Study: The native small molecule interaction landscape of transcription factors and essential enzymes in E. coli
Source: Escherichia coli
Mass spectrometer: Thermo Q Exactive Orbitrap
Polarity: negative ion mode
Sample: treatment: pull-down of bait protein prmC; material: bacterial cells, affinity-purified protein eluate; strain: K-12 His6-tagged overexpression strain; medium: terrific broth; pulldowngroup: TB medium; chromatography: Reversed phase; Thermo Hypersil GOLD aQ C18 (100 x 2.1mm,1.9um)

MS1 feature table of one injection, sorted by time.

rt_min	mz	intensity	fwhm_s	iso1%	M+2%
5.14	210.931	1.7e4	10	-	-
5.14	285.170	1.6e4	23	-	-
5.14	210.040	1.6e4	17	-	-
5.14	330.308	1.4e4	24	-	-
5.16	214.858	3.4e4	24	-	-
5.16	178.843	2.8e4	44	-	-
5.16	145.068	1.6e4	18	-	-
5.16	187.115	1.5e4	22	-	-
5.19	217.853	6.6e4	23	-	-
5.19	256.846	4.0e4	19	-	-
5.19	170.035	1.7e4	46	-	-
5.19	311.150	1.6e4	22	-	-
5.19	209.154	1.5e4	9	-	-
5.21	261.098	1.8e4	36	-	-
5.21	249.097	1.7e4	13	-	-
5.21	207.102	1.6e4	20	-	-
5.21	191.070	1.5e4	11	-	-
5.21	218.851	1.5e4	9	-	-
5.23	172.105	3.0e4	308	-	-
5.23	300.810	2.0e4	27	-	-
5.23	283.191	2.0e4	71	-	-
5.23	206.897	1.5e4	19	-	-
5.25	145.031	2.4e4	267	-	-
5.25	144.102	2.0e4	11	-	-
5.25	120.052	1.8e4	15	-	-
5.25	144.054	1.6e4	18	-	-
5.27	158.089	2.3e4	292	-	-
5.27	343.139	1.8e4	22	-	-
5.27	341.287	1.6e4	15	-	-
5.29	134.067	3.0e4	25	-	-
5.29	278.828	2.0e4	15	-	-
5.29	221.066	1.5e4	8	-	-
5.31	180.841	2.8e4	34	-	-
5.31	150.956	2.1e4	81	-	-
5.31	237.134	1.6e4	17	-	-
5.31	202.108	1.5e4	45	-	-
5.33	240.087	6.6e4	11	-	-
5.33	391.197	2.3e4	107	-	-
5.33	255.160	2.0e4	79	-	-
5.33	241.870	1.9e4	19	-	-
